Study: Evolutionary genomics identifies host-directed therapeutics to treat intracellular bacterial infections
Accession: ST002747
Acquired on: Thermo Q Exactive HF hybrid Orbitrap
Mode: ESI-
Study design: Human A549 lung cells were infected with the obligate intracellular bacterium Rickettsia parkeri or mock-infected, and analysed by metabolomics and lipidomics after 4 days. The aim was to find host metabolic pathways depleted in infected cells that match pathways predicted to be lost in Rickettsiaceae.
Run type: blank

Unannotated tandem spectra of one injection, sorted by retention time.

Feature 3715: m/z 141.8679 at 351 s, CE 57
141.868;100
124.530;22
89.122;19
87.874;19
67.766;19
53.463;17

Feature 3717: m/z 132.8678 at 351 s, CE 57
132.868;100
64.243;2
55.696;2

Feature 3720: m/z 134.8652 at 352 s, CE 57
134.865;100
93.586;2
91.322;2
84.450;2
128.672;2
88.214;2
75.271;2
74.482;2
56.973;2

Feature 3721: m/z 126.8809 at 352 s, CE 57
126.882;100
98.978;16
122.360;15

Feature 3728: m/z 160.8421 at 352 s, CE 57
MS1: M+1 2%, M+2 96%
160.842;100
160.875;2
160.801;1

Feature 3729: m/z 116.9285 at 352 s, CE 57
116.928;100
99.926;71
73.029;10

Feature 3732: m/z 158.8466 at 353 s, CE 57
158.847;100
92.996;6
53.413;6
121.381;5
70.244;5
104.989;5
53.709;5
90.391;5
51.823;4
60.116;4

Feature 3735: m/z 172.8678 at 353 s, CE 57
128.878;100
154.947;7
119.257;3
74.779;3
132.991;3
51.706;3
117.451;3
88.858;3
62.284;3

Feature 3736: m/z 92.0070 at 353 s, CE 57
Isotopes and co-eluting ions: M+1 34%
75.086;100
76.951;99
56.081;96
90.054;93
59.939;92
87.902;88
71.927;84
80.915;84
87.896;82
58.090;81
50.957;78
54.030;77
56.026;76
69.970;72

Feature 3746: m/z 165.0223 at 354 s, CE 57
91.761;100
127.423;98
154.342;97
103.612;97

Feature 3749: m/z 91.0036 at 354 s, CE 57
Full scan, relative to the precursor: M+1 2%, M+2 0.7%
65.992;100
69.963;91

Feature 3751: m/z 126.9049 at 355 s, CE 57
126.905;100
83.991;1

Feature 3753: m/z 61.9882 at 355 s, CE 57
61.988;100

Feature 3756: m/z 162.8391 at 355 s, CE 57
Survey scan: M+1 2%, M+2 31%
162.839;100
92.995;1
118.992;1

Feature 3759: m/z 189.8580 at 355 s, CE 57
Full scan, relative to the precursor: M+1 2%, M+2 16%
143.865;100
161.876;56
61.988;36
189.858;16
101.952;4
102.949;2
143.837;2
145.941;1
58.940;1
90.864;1
128.895;1

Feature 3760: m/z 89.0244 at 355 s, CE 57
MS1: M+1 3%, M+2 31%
89.024;100
82.674;9

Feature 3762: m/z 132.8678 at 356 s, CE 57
132.868;100
54.344;2
66.721;2
76.535;2
93.490;2
65.206;2
128.793;2

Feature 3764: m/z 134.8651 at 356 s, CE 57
134.865;100
95.460;2
58.230;2

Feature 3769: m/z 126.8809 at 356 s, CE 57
126.881;100
118.445;15
84.291;11

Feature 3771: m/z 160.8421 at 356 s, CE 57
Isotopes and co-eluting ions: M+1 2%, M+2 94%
160.842;100
116.929;1
132.008;1

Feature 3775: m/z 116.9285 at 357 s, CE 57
116.929;100
99.926;68
73.030;7
66.902;2

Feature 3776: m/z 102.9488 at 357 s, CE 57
87.926;100
73.182;57
51.937;50
73.694;49
94.313;49

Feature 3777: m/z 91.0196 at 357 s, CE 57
77.034;100
85.900;88
57.984;88

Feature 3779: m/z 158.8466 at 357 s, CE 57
158.847;100
83.989;7
146.316;7
81.264;7
118.438;6
132.326;6
130.517;6
93.582;6
129.706;6
97.252;6

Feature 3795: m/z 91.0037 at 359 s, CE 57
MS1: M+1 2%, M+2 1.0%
59.673;100

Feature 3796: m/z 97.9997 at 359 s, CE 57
98.000;100
79.957;86
57.534;7
51.583;7
56.646;6

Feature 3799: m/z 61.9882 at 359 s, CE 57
61.988;100

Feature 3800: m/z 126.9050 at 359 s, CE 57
126.905;100
54.348;1
73.175;1

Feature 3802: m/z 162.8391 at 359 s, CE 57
162.839;100
118.992;1
92.996;1

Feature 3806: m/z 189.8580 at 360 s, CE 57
143.865;100
161.876;60
61.988;40
189.858;13
101.952;4
145.941;2
143.830;1
143.894;1
180.092;1
115.936;1

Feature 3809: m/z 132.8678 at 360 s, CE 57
132.868;100
57.751;2
62.551;2
89.491;2

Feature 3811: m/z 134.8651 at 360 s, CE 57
134.865;100
51.854;2
90.394;2
100.354;2

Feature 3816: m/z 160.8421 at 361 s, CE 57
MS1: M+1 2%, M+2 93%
160.842;100
160.875;2
160.799;1

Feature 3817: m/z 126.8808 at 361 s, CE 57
126.882;100
76.877;12

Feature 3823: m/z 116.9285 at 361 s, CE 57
116.928;100
99.926;59
73.030;8
62.269;3
58.347;3
75.805;2

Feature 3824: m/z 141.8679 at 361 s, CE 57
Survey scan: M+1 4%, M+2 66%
141.868;100
82.258;18
96.680;15
138.065;15
61.601;14

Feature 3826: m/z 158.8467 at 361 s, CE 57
158.847;100
92.996;7
119.615;6
75.748;5
59.303;5
54.851;5
54.722;5
53.788;5

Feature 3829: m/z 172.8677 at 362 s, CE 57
128.878;100
154.947;11
152.996;4
127.870;3
83.892;3

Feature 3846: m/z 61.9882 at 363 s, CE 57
61.988;100

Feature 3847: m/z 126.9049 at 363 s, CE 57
126.905;100
66.902;1
